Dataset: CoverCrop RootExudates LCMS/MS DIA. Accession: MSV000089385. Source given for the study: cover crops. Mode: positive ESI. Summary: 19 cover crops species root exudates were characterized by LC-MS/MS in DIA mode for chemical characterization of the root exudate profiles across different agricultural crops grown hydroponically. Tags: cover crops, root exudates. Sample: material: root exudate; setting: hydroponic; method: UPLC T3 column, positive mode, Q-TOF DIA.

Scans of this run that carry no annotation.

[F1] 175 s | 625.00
BEGIN PEAKS
84.9605, int 60
108.0213, int 120
127.0395, int 83
151.0396, int 161
156.0664, int 51
201.0471, int 56
202.0719, int 48
219.0983, int 37
273.0953, int 135
275.1099, int 55
279.0937, int 61
281.1486, int 51
303.1418, int 41
329.0861, int 36
357.1523, int 143
359.1331, int 58
393.2482, int 135
407.1894, int 41
417.1386, int 60
419.1534, int 1000
420.1566, int 160
421.1621, int 41
435.1262, int 49
455.1172, int 235
456.1221, int 43
525.0909, int 47
579.1906, int 353
580.1952, int 70
END PEAKS

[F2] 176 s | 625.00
BEGIN PEAKS
84.9597, int 64
108.0209, int 115
127.0400, int 95
151.0390, int 166
156.0667, int 52
201.0468, int 44
202.0717, int 43
219.0988, int 41
273.0951, int 103
275.1098, int 53
279.0935, int 54
281.1481, int 49
303.1416, int 37
329.0851, int 37
357.1523, int 161
359.1321, int 61
393.2472, int 139
407.1908, int 42
417.1366, int 53
419.1526, int 1000
420.1562, int 160
421.1613, int 47
435.1240, int 48
455.1166, int 216
456.1204, int 36
525.0885, int 44
579.1908, int 255
580.1940, int 54
END PEAKS

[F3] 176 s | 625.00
BEGIN PEAKS
84.9598, int 62
108.0209, int 124
127.0396, int 84
136.0158, int 32
151.0395, int 176
156.0673, int 53
201.0470, int 46
202.0725, int 42
219.0988, int 38
273.0959, int 81
275.1096, int 48
279.0940, int 48
281.1481, int 44
329.0865, int 36
357.1522, int 155
359.1323, int 58
393.2473, int 121
407.1898, int 37
417.1372, int 40
419.1526, int 1000
420.1563, int 155
421.1601, int 44
435.1248, int 48
455.1162, int 193
456.1199, int 31
525.0880, int 32
579.1903, int 144
580.1952, int 31
END PEAKS

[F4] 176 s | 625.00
BEGIN PEAKS
84.9599, int 47
108.0209, int 138
127.0400, int 87
136.0161, int 31
151.0395, int 192
156.0667, int 39
201.0480, int 43
202.0706, int 35
219.0986, int 32
273.0949, int 48
275.1104, int 53
279.0946, int 50
281.1487, int 40
303.1410, int 33
329.0858, int 30
357.1527, int 151
358.1571, int 24
359.1331, int 55
393.2473, int 105
407.1888, int 33
419.1529, int 1000
420.1558, int 164
421.1601, int 41
435.1255, int 46
455.1170, int 182
456.1206, int 30
525.0895, int 33
579.1912, int 85
END PEAKS

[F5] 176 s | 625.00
BEGIN PEAKS
84.9599, int 45
108.0210, int 171
127.0396, int 78
136.0161, int 36
151.0394, int 232
152.0709, int 23
156.0658, int 36
201.0470, int 39
202.0717, int 33
273.0955, int 37
275.1098, int 51
279.0941, int 41
281.1489, int 39
303.1418, int 27
329.0851, int 31
357.1525, int 158
358.1553, int 25
359.1324, int 52
393.2476, int 91
407.1884, int 26
419.1527, int 1000
420.1564, int 164
421.1601, int 39
435.1251, int 47
455.1164, int 159
456.1206, int 25
525.0886, int 32
579.1906, int 48
END PEAKS

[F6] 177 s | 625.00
BEGIN PEAKS
80.0264, int 24
84.9601, int 50
108.0210, int 183
127.0393, int 73
136.0160, int 43
151.0392, int 260
156.0663, int 36
201.0470, int 32
202.0710, int 26
273.0956, int 32
275.1111, int 55
279.0939, int 37
281.1484, int 39
303.1412, int 30
329.0861, int 33
357.1519, int 165
358.1574, int 27
359.1328, int 59
393.2472, int 89
407.1908, int 27
419.1527, int 1000
420.1560, int 172
421.1604, int 44
435.1264, int 52
455.1165, int 175
456.1202, int 30
525.0913, int 29
579.1907, int 33
END PEAKS

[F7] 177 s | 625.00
BEGIN PEAKS
80.0261, int 26
84.9603, int 43
108.0208, int 180
127.0391, int 76
136.0159, int 45
151.0393, int 252
156.0659, int 32
201.0467, int 32
202.0715, int 31
273.0939, int 25
275.1105, int 52
279.0940, int 33
281.1475, int 34
303.1419, int 26
329.0843, int 34
357.1523, int 166
358.1561, int 24
359.1322, int 56
393.2473, int 68
419.1524, int 1000
419.3597, int 22
420.1563, int 164
421.1600, int 40
435.1248, int 47
455.1158, int 156
456.1193, int 26
525.0876, int 25
579.1910, int 24
END PEAKS

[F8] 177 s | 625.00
BEGIN PEAKS
80.0265, int 20
84.9601, int 32
108.0208, int 131
127.0392, int 76
136.0155, int 30
151.0392, int 185
156.0662, int 29
201.0473, int 27
202.0703, int 23
275.1102, int 50
279.0938, int 32
281.1479, int 33
303.1420, int 21
329.0843, int 25
357.1520, int 165
358.1560, int 22
359.1327, int 59
393.2467, int 56
419.1524, int 1000
419.3601, int 27
420.1557, int 158
421.1591, int 40
435.1238, int 47
455.1162, int 143
456.1197, int 25
525.0890, int 25
579.1896, int 22
END PEAKS

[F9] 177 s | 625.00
BEGIN PEAKS
84.9597, int 23
108.0209, int 71
127.0396, int 63
151.0394, int 96
156.0662, int 23
275.1099, int 53
279.0949, int 23
281.1474, int 26
329.0852, int 24
357.1522, int 170
358.1561, int 27
359.1330, int 62
393.2473, int 37
419.1526, int 1000
419.3600, int 33
420.1561, int 169
421.1589, int 36
435.1238, int 44
455.1165, int 121
456.1207, int 21
END PEAKS

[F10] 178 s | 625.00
BEGIN PEAKS
108.0209, int 31
127.0393, int 60
151.0392, int 45
275.1104, int 58
329.0857, int 24
357.1519, int 181
358.1556, int 28
359.1324, int 66
393.2470, int 26
419.1523, int 1000
419.3595, int 38
420.1557, int 175
421.1585, int 36
435.1224, int 44
455.1160, int 105
END PEAKS

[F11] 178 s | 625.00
BEGIN PEAKS
127.0395, int 60
151.0399, int 24
275.1103, int 57
329.0861, int 24
357.1519, int 184
358.1558, int 25
359.1325, int 64
393.2481, int 24
419.1529, int 1000
419.3598, int 38
420.1559, int 183
421.1583, int 35
435.1228, int 49
455.1160, int 110
END PEAKS

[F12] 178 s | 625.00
BEGIN PEAKS
127.0393, int 66
275.1105, int 55
281.1475, int 25
329.0858, int 29
357.1523, int 177
358.1557, int 25
359.1323, int 65
393.2469, int 23
419.1529, int 1000
419.3600, int 36
420.1562, int 178
421.1586, int 38
435.1239, int 48
455.1169, int 133
456.1195, int 23
END PEAKS

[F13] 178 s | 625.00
BEGIN PEAKS
84.9606, int 22
127.0396, int 82
275.1106, int 57
279.0946, int 23
281.1483, int 40
329.0860, int 35
357.1528, int 164
358.1565, int 25
359.1326, int 61
393.2480, int 30
419.1532, int 1000
419.3606, int 33
420.1566, int 165
421.1582, int 35
435.1243, int 44
455.1170, int 189
456.1211, int 33
END PEAKS

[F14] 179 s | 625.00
BEGIN PEAKS
84.9604, int 34
114.0917, int 22
120.0812, int 26
127.0394, int 117
156.0668, int 28
201.0479, int 31
202.0725, int 26
219.0989, int 23
275.1112, int 52
279.0938, int 30
281.1479, int 94
319.1379, int 27
329.0850, int 51
345.1531, int 22
357.1529, int 168
359.1335, int 59
366.2007, int 33
388.1966, int 30
393.2473, int 45
419.1528, int 1000
419.3599, int 26
420.1565, int 167
421.1602, int 36
435.1247, int 42
455.1170, int 318
456.1212, int 54
525.0893, int 22
579.1913, int 33
END PEAKS

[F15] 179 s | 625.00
BEGIN PEAKS
84.9601, int 61
114.0918, int 50
120.0811, int 37
127.0395, int 183
138.0558, int 39
156.0665, int 43
201.0479, int 52
202.0718, int 43
219.0988, int 37
275.1102, int 47
279.0938, int 59
281.1478, int 218
319.1362, int 54
329.0848, int 88
345.1524, int 48
357.1525, int 165
359.1320, int 54
366.2005, int 54
388.1961, int 56
393.2480, int 79
417.1369, int 41
419.1527, int 1000
420.1560, int 162
421.1606, int 41
435.1247, int 38
455.1166, int 562
456.1202, int 99
579.1904, int 53
END PEAKS

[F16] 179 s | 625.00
BEGIN PEAKS
84.9600, int 97
114.0918, int 73
127.0396, int 305
138.0549, int 57
147.0087, int 54
156.0659, int 68
201.0475, int 85
202.0713, int 62
219.0993, int 66
279.0945, int 85
281.1477, int 363
282.1514, int 53
305.1573, int 56
319.1371, int 97
329.0854, int 149
345.1523, int 91
357.1524, int 160
366.2000, int 88
388.1969, int 95
393.2479, int 133
417.1389, int 70
419.1529, int 1000
420.1570, int 163
455.1167, int 973
456.1196, int 175
467.1957, int 53
579.1905, int 107
617.1702, int 77
END PEAKS

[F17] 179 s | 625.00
BEGIN PEAKS
84.9604, int 96
114.0919, int 75
127.0396, int 284
138.0560, int 68
156.0676, int 72
201.0485, int 83
202.0720, int 54
219.0988, int 58
279.0951, int 92
281.1484, int 330
305.1570, int 57
319.1376, int 98
329.0856, int 140
345.1533, int 80
357.1528, int 97
366.1996, int 89
388.1983, int 87
393.2487, int 129
417.1369, int 46
419.1534, int 640
420.1571, int 104
455.1172, int 1000
456.1210, int 170
467.1950, int 61
525.0911, int 48
551.1981, int 46
579.1911, int 120
617.1709, int 78
END PEAKS

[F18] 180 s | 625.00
BEGIN PEAKS
84.9600, int 104
114.0919, int 58
127.0396, int 311
138.0565, int 56
156.0660, int 74
201.0475, int 82
202.0721, int 64
219.0984, int 71
279.0948, int 95
281.1485, int 234
305.1581, int 70
319.1370, int 126
329.0857, int 145
345.1516, int 85
357.1522, int 89
366.1992, int 87
388.1971, int 93
393.2469, int 130
417.1378, int 55
419.1528, int 550
420.1577, int 89
451.2135, int 49
455.1171, int 1000
456.1200, int 177
467.1919, int 73
525.0905, int 55
579.1900, int 118
617.1688, int 70
END PEAKS

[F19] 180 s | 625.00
BEGIN PEAKS
84.9598, int 83
127.0395, int 297
138.0556, int 48
156.0668, int 67
201.0475, int 79
202.0726, int 61
219.0985, int 62
279.0938, int 84
281.1479, int 137
305.1580, int 82
319.1377, int 132
329.0845, int 138
345.1520, int 76
357.1516, int 72
366.1995, int 63
388.1972, int 72
393.1184, int 46
393.2470, int 117
417.1366, int 52
419.1533, int 488
420.1572, int 79
451.2155, int 48
455.1165, int 1000
456.1201, int 176
467.1895, int 61
551.1959, int 45
579.1904, int 150
617.1693, int 60
END PEAKS

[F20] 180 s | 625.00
BEGIN PEAKS
84.9600, int 101
127.0396, int 277
156.0665, int 74
184.0742, int 60
201.0473, int 86
202.0714, int 68
219.0979, int 64
261.1313, int 47
279.0943, int 94
281.1480, int 85
305.1587, int 100
319.1369, int 146
329.0849, int 143
345.1521, int 69
357.1527, int 77
388.1966, int 55
393.2473, int 142
395.0951, int 53
419.1529, int 491
420.1554, int 70
451.2173, int 47
455.1164, int 1000
456.1205, int 187
467.1902, int 49
471.0916, int 50
525.0898, int 51
579.1904, int 175
617.1710, int 49
END PEAKS

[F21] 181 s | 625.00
BEGIN PEAKS
84.9597, int 102
127.0398, int 283
156.0673, int 73
183.0408, int 47
184.0732, int 60
201.0473, int 78
202.0728, int 66
219.0983, int 64
231.0986, int 62
261.1320, int 50
279.0951, int 97
281.1490, int 53
305.1570, int 116
319.1369, int 176
329.0847, int 144
345.1542, int 73
357.1519, int 78
393.1184, int 49
393.2481, int 160
412.1231, int 54
419.1530, int 508
420.1578, int 78
451.2172, int 51
455.1169, int 1000
456.1204, int 180
471.0903, int 46
525.0891, int 54
579.1906, int 209
END PEAKS

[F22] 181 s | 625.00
BEGIN PEAKS
84.9599, int 97
127.0394, int 270
156.0671, int 66
183.0405, int 46
184.0744, int 72
201.0481, int 75
202.0724, int 72
219.0992, int 68
231.0983, int 61
261.1323, int 50
279.0952, int 91
305.1572, int 140
319.1365, int 167
329.0857, int 137
345.1534, int 61
357.1530, int 75
393.2473, int 168
395.0956, int 48
412.1228, int 51
419.1533, int 531
420.1575, int 84
451.2157, int 51
455.1168, int 1000
456.1203, int 173
471.0906, int 45
525.0903, int 51
551.1981, int 45
579.1900, int 213
END PEAKS

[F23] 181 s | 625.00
BEGIN PEAKS
84.9603, int 96
127.0396, int 261
156.0666, int 71
183.0415, int 43
184.0742, int 55
201.0472, int 77
202.0723, int 66
219.0992, int 61
231.0988, int 64
261.1318, int 51
279.0933, int 81
305.1579, int 184
319.1372, int 183
329.0862, int 140
345.1525, int 54
357.1528, int 82
393.2474, int 196
395.0959, int 51
412.1247, int 43
419.1538, int 564
420.1564, int 91
443.1174, int 54
451.2167, int 50
455.1174, int 1000
456.1206, int 176
525.0895, int 56
579.1903, int 250
580.1954, int 45
END PEAKS

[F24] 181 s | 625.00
BEGIN PEAKS
84.9598, int 90
127.0396, int 260
130.0502, int 60
138.0558, int 45
156.0667, int 69
184.0737, int 45
201.0474, int 87
202.0720, int 66
219.0987, int 66
231.0995, int 52
261.1326, int 54
279.0950, int 89
305.1582, int 222
319.1371, int 207
329.0847, int 145
357.1536, int 89
393.1174, int 45
393.2477, int 205
419.1534, int 593
420.1576, int 102
443.1176, int 80
451.2159, int 55
455.1169, int 1000
456.1204, int 172
471.0916, int 45
525.0900, int 64
579.1911, int 323
580.1951, int 60
END PEAKS

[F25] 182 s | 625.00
BEGIN PEAKS
84.9605, int 95
127.0392, int 274
130.0499, int 81
138.0553, int 54
156.0662, int 67
184.0729, int 46
201.0470, int 84
202.0711, int 62
219.0973, int 52
261.1323, int 50
279.0941, int 80
305.1573, int 269
317.1181, int 46
319.1375, int 173
329.0849, int 146
357.1518, int 99
359.1312, int 48
393.2475, int 206
395.0957, int 50
419.1529, int 673
420.1578, int 107
443.1169, int 69
451.2151, int 52
455.1165, int 1000
456.1201, int 164
525.0864, int 56
579.1898, int 440
580.1953, int 103
END PEAKS

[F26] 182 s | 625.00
BEGIN PEAKS
84.0453, int 62
84.9601, int 106
127.0394, int 286
130.0502, int 109
138.0553, int 61
156.0670, int 72
184.0746, int 51
201.0473, int 81
202.0716, int 71
219.0982, int 61
261.1316, int 51
279.0937, int 93
305.1580, int 395
317.1216, int 71
319.1373, int 189
329.0847, int 146
357.1523, int 126
393.2471, int 229
419.1531, int 826
420.1566, int 134
443.1174, int 53
451.2156, int 63
455.1165, int 1000
456.1200, int 183
525.0893, int 63
579.1902, int 682
580.1938, int 143
595.1645, int 64
END PEAKS

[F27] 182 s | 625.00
BEGIN PEAKS
84.0445, int 94
84.9597, int 107
100.1125, int 59
127.0393, int 274
130.0507, int 159
138.0552, int 73
156.0669, int 80
201.0469, int 94
202.0727, int 71
212.1296, int 63
219.0988, int 68
279.0933, int 93
305.1577, int 459
317.1212, int 80
319.1364, int 175
329.0856, int 146
345.1525, int 55
357.1518, int 127
393.2476, int 250
419.1530, int 886
420.1563, int 151
451.2139, int 60
455.1165, int 1000
456.1208, int 165
525.0913, int 65
579.1905, int 768
580.1940, int 153
595.1649, int 73
END PEAKS

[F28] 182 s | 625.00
BEGIN PEAKS
84.0448, int 114
84.9601, int 105
100.1126, int 87
127.0393, int 283
130.0500, int 204
138.0560, int 64
156.0666, int 66
201.0468, int 85
202.0715, int 61
212.1300, int 89
219.0993, int 63
229.1542, int 64
279.0943, int 90
305.1579, int 554
306.1623, int 71
317.1206, int 80
319.1370, int 161
329.0849, int 142
357.1527, int 141
393.2478, int 248
419.1528, int 931
420.1562, int 143
455.1168, int 1000
456.1204, int 185
525.0894, int 76
579.1913, int 642
580.1942, int 140
595.1645, int 65
END PEAKS

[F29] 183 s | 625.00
BEGIN PEAKS
84.0449, int 139
84.9603, int 102
100.1127, int 103
127.0394, int 308
130.0506, int 271
156.0663, int 66
201.0475, int 76
212.1286, int 123
219.0983, int 53
229.1527, int 69
275.1104, int 53
279.0934, int 86
305.1578, int 662
306.1624, int 82
317.1206, int 60
319.1372, int 161
329.0853, int 162
357.1528, int 155
359.1328, int 62
393.2477, int 279
419.1531, int 961
420.1570, int 161
451.2163, int 69
455.1165, int 1000
456.1197, int 183
525.0888, int 74
579.1905, int 463
580.1938, int 85
END PEAKS

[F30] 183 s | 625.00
BEGIN PEAKS
84.0448, int 135
84.9603, int 77
100.1124, int 110
127.0395, int 273
130.0505, int 245
156.0667, int 56
201.0479, int 53
202.0725, int 49
212.1287, int 111
219.0988, int 53
229.1557, int 85
275.1096, int 51
279.0943, int 74
305.1579, int 617
306.1616, int 71
319.1372, int 128
329.0849, int 140
357.1526, int 158
359.1321, int 64
393.2482, int 211
419.1532, int 1000
420.1565, int 161
451.2177, int 60
455.1167, int 898
456.1200, int 167
525.0887, int 54
579.1913, int 249
580.1943, int 49
END PEAKS

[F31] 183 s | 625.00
BEGIN PEAKS
84.0448, int 106
84.9598, int 48
85.0295, int 33
100.1124, int 80
127.0397, int 203
130.0502, int 196
156.0672, int 43
201.0477, int 50
212.1283, int 90
219.0999, int 33
229.1542, int 56
275.1110, int 58
279.0942, int 53
305.1577, int 503
306.1609, int 59
319.1374, int 83
329.0850, int 95
357.1526, int 159
359.1320, int 60
393.2481, int 137
419.1530, int 1000
420.1564, int 159
435.1240, int 38
451.2152, int 36
455.1168, int 640
456.1201, int 113
525.0902, int 41
579.1903, int 105
END PEAKS

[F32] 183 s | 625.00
BEGIN PEAKS
84.0450, int 83
84.9600, int 37
85.0296, int 31
100.1126, int 61
127.0395, int 141
130.0501, int 152
156.0665, int 30
201.0466, int 31
212.1290, int 74
219.0998, int 26
229.1553, int 47
275.1100, int 52
279.0941, int 36
305.1580, int 409
306.1619, int 48
319.1375, int 62
329.0849, int 68
357.1527, int 167
359.1329, int 60
393.2483, int 95
419.1530, int 1000
420.1566, int 170
421.1585, int 35
435.1261, int 43
455.1166, int 416
456.1208, int 71
525.0889, int 31
579.1907, int 48
END PEAKS

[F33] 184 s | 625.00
BEGIN PEAKS
84.0448, int 78
84.9601, int 35
100.1124, int 60
127.0396, int 127
130.0504, int 141
156.0667, int 27
201.0479, int 29
212.1286, int 68
219.0993, int 26
229.1541, int 42
275.1104, int 51
279.0949, int 30
305.1580, int 414
306.1622, int 48
319.1371, int 47
329.0849, int 52
357.1525, int 166
359.1333, int 62
393.2483, int 81
419.1530, int 1000
420.1563, int 163
421.1599, int 35
435.1241, int 40
451.2176, int 27
455.1171, int 341
456.1204, int 57
525.0900, int 34
579.1901, int 29
END PEAKS

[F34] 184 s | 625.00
BEGIN PEAKS
84.0447, int 87
84.9602, int 37
100.1124, int 71
127.0397, int 136
130.0505, int 153
156.0663, int 28
201.0476, int 37
202.0711, int 26
212.1292, int 74
229.1545, int 46
275.1107, int 47
279.0945, int 36
305.1579, int 510
306.1618, int 62
319.1368, int 55
329.0856, int 60
357.1522, int 164
359.1327, int 61
393.2480, int 94
419.1530, int 1000
420.1567, int 164
421.1603, int 33
435.1253, int 42
451.2143, int 30
455.1169, int 375
456.1199, int 60
525.0890, int 42
579.1902, int 26
END PEAKS

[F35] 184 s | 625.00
BEGIN PEAKS
84.0448, int 124
84.9602, int 48
100.1127, int 103
127.0400, int 188
130.0507, int 224
156.0667, int 38
201.0479, int 45
202.0714, int 37
212.1285, int 99
229.1546, int 61
275.1105, int 50
279.0940, int 51
305.1581, int 793
306.1625, int 104
319.1371, int 65
329.0847, int 78
357.1530, int 161
359.1314, int 59
393.2475, int 129
419.1533, int 1000
420.1572, int 163
421.1601, int 35
435.1249, int 39
451.1237, int 35
451.2161, int 45
455.1169, int 508
456.1215, int 87
525.0895, int 76
END PEAKS

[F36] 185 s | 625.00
BEGIN PEAKS
84.0445, int 145
84.9599, int 58
100.1123, int 118
127.0396, int 195
130.0505, int 267
156.0663, int 45
201.0475, int 53
202.0710, int 44
212.1289, int 138
219.0984, int 41
229.1548, int 86
279.0951, int 62
305.1579, int 1000
306.1614, int 116
307.1648, int 38
319.1366, int 73
329.0851, int 78
357.1520, int 94
359.1324, int 41
393.2473, int 150
419.1530, int 670
420.1563, int 105
451.1240, int 46
451.2159, int 54
455.1167, int 606
456.1202, int 102
525.0895, int 108
527.0865, int 38
END PEAKS

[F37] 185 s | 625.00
BEGIN PEAKS
84.0445, int 174
84.9600, int 62
100.1124, int 136
127.0396, int 192
130.0505, int 313
156.0662, int 42
183.1501, int 33
184.0744, int 33
201.0478, int 56
202.0728, int 40
212.1285, int 144
229.1552, int 93
279.0948, int 61
305.1579, int 1000
306.1615, int 120
307.1648, int 36
319.1368, int 68
329.0857, int 84
357.1530, int 47
393.2473, int 160
419.1534, int 328
420.1568, int 52
451.1239, int 39
451.2163, int 51
455.1169, int 609
456.1205, int 99
525.0884, int 124
527.0873, int 36
END PEAKS

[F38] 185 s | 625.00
BEGIN PEAKS
83.0853, int 33
84.0446, int 201
84.9599, int 53
85.0289, int 32
100.1123, int 143
127.0394, int 185
130.0504, int 360
156.0668, int 40
183.1492, int 37
201.0462, int 45
202.0720, int 37
212.1286, int 168
219.0981, int 37
229.1549, int 106
279.0942, int 52
305.1576, int 1000
306.1614, int 124
307.1650, int 36
319.1375, int 64
329.0854, int 85
393.2473, int 136
419.1534, int 140
451.2155, int 50
455.1167, int 606
456.1204, int 99
525.0884, int 126
527.0864, int 34
579.1920, int 36
END PEAKS

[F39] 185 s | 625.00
BEGIN PEAKS
83.0858, int 42
84.0449, int 220
84.9599, int 53
100.1124, int 163
102.0555, int 32
127.0394, int 177
130.0504, int 402
156.0661, int 39
183.1501, int 46
184.0742, int 31
201.0478, int 50
202.0719, int 37
212.1286, int 195
219.0985, int 33
229.1551, int 132
279.0944, int 49
305.1579, int 1000
306.1618, int 125
307.1647, int 32
319.1372, int 67
329.0862, int 79
393.2479, int 137
419.1528, int 48
451.2155, int 45
455.1169, int 590
456.1198, int 103
525.0888, int 130
527.0882, int 43
END PEAKS

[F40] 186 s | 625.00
BEGIN PEAKS
83.0863, int 42
84.0447, int 226
84.9604, int 53
85.0288, int 34
100.1123, int 172
127.0393, int 197
130.0504, int 422
156.0670, int 41
183.1492, int 47
184.0737, int 31
201.0478, int 46
202.0720, int 33
212.1286, int 207
213.1314, int 31
229.1549, int 135
279.0945, int 47
305.1577, int 1000
306.1617, int 129
307.1649, int 31
319.1361, int 71
329.0854, int 88
393.1148, int 32
393.2469, int 148
451.2143, int 42
455.1164, int 639
456.1196, int 108
525.0887, int 149
527.0873, int 49
END PEAKS

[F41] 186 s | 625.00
BEGIN PEAKS
83.0857, int 36
84.0447, int 198
84.9598, int 45
85.0293, int 34
100.1126, int 155
127.0393, int 193
130.0502, int 356
156.0666, int 34
183.1501, int 39
201.0470, int 45
212.1288, int 192
229.1547, int 116
279.0942, int 44
305.1576, int 1000
306.1617, int 122
307.1658, int 34
319.1374, int 83
329.0854, int 82
341.0544, int 44
393.2479, int 143
395.1316, int 36
451.2144, int 43
455.1168, int 646
456.1205, int 116
525.0891, int 214
526.0935, int 39
527.0861, int 69
541.0574, int 34
END PEAKS

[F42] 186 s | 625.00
BEGIN PEAKS
84.0445, int 135
84.9602, int 45
100.1127, int 117
127.0396, int 188
130.0505, int 276
138.0656, int 38
156.0668, int 41
180.0222, int 43
201.0473, int 45
212.1288, int 143
222.0329, int 38
229.1553, int 95
279.0935, int 49
305.1580, int 1000
306.1618, int 126
319.1372, int 89
329.0847, int 78
341.0544, int 67
393.2473, int 147
395.1328, int 46
410.0628, int 40
451.2173, int 44
455.1170, int 638
456.1205, int 112
525.0892, int 329
526.0932, int 61
527.0862, int 113
541.0570, int 54
END PEAKS

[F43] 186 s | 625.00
BEGIN PEAKS
84.0448, int 83
84.9601, int 47
100.1125, int 78
127.0397, int 182
130.0506, int 183
156.0662, int 43
180.0216, int 61
201.0478, int 45
212.1279, int 103
222.0328, int 55
229.1549, int 60
279.0936, int 41
305.1576, int 1000
306.1618, int 129
307.1654, int 40
319.1370, int 88
329.0850, int 78
341.0546, int 96
393.2478, int 155
395.1302, int 74
410.0628, int 59
451.2162, int 42
455.1165, int 580
456.1207, int 103
525.0889, int 451
526.0922, int 94
527.0861, int 165
541.0579, int 68
END PEAKS

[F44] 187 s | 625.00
BEGIN PEAKS
84.0450, int 49
84.9601, int 41
100.1128, int 40
127.0396, int 148
130.0506, int 104
138.0661, int 39
156.0664, int 37
180.0221, int 68
201.0479, int 39
202.0711, int 37
212.1291, int 63
222.0316, int 58
279.0951, int 46
305.1581, int 1000
306.1621, int 123
319.1372, int 78
329.0844, int 64
341.0542, int 100
393.2477, int 154
395.1307, int 98
410.0617, int 57
451.2171, int 48
455.1173, int 488
456.1219, int 90
525.0891, int 467
526.0933, int 98
527.0872, int 174
541.0580, int 69
END PEAKS

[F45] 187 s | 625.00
BEGIN PEAKS
84.9603, int 36
127.0396, int 129
130.0507, int 63
138.0656, int 40
156.0672, int 40
180.0221, int 49
184.0739, int 41
202.0720, int 33
212.1286, int 46
219.0986, int 29
222.0324, int 44
279.0945, int 34
305.1577, int 1000
306.1615, int 123
307.1655, int 39
319.1372, int 85
329.0849, int 55
341.0540, int 78
393.2473, int 157
395.1304, int 88
410.0623, int 44
451.2164, int 40
455.1166, int 420
456.1203, int 71
525.0886, int 383
526.0918, int 81
527.0864, int 134
541.0576, int 58
END PEAKS

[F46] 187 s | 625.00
BEGIN PEAKS
84.9604, int 41
127.0393, int 114
130.0506, int 45
138.0659, int 43
156.0666, int 35
180.0221, int 30
184.0744, int 44
201.0472, int 38
202.0710, int 30
212.1288, int 32
261.1328, int 39
279.0961, int 39
305.1579, int 1000
306.1618, int 126
307.1663, int 40
319.1372, int 119
321.1302, int 32
329.0854, int 53
341.0545, int 48
393.2480, int 172
395.1309, int 61
451.2166, int 35
455.1168, int 388
456.1206, int 67
525.0890, int 270
526.0923, int 49
527.0876, int 91
541.0582, int 39
END PEAKS

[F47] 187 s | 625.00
BEGIN PEAKS
84.9601, int 39
127.0397, int 115
130.0508, int 35
138.0657, int 44
156.0665, int 39
184.0736, int 45
201.0479, int 30
202.0727, int 32
212.1290, int 33
219.0977, int 26
261.1314, int 49
279.0949, int 41
305.1577, int 1000
305.3347, int 26
306.1614, int 118
307.1642, int 37
319.1371, int 177
329.0853, int 53
341.0543, int 25
393.2477, int 183
394.2512, int 35
395.1313, int 42
451.2145, int 37
455.1171, int 401
456.1215, int 69
525.0889, int 162
526.0943, int 27
527.0863, int 54
END PEAKS

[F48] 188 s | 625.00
BEGIN PEAKS
84.9604, int 33
120.0814, int 23
127.0396, int 106
130.0510, int 36
138.0660, int 39
156.0667, int 33
184.0742, int 40
195.0875, int 23
201.0473, int 31
202.0725, int 26
212.1294, int 30
261.1317, int 68
279.0941, int 32
305.1579, int 1000
305.3349, int 27
306.1621, int 122
307.1648, int 38
319.1372, int 227
320.1399, int 27
321.1299, int 26
329.0856, int 50
393.2477, int 194
394.2510, int 34
451.2167, int 32
455.1169, int 355
456.1208, int 65
525.0890, int 75
527.0863, int 23
END PEAKS

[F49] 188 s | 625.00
BEGIN PEAKS
84.9602, int 34
120.0815, int 20
127.0391, int 91
130.0506, int 29
130.1598, int 22
138.0665, int 35
156.0662, int 27
184.0739, int 35
201.0475, int 28
202.0715, int 26
212.1283, int 22
261.1312, int 62
279.0946, int 33
305.1578, int 1000
305.3347, int 29
306.1612, int 126
307.1642, int 36
319.1369, int 222
320.1413, int 26
321.1298, int 30
329.0850, int 41
393.2478, int 200
394.2513, int 39
451.2166, int 30
455.1170, int 323
456.1198, int 52
525.0894, int 35
551.1963, int 25
END PEAKS

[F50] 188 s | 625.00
BEGIN PEAKS
70.0659, int 21
84.9602, int 69
89.0603, int 36
127.0397, int 73
130.0504, int 21
138.0660, int 30
184.0741, int 24
261.1318, int 30
279.0958, int 21
305.1586, int 1000
305.3356, int 24
306.1624, int 127
307.1650, int 29
319.1379, int 137
321.1302, int 25
329.0857, int 29
393.2490, int 191
394.2514, int 34
451.2182, int 20
455.1185, int 236
456.1208, int 32
END PEAKS

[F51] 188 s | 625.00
BEGIN PEAKS
127.0393, int 56
138.0665, int 23
184.0740, int 26
305.1579, int 1000
305.3349, int 35
306.1616, int 135
307.1644, int 32
319.1370, int 63
321.1276, int 29
329.0855, int 25
393.2479, int 196
394.2513, int 41
455.1169, int 184
456.1200, int 31
END PEAKS
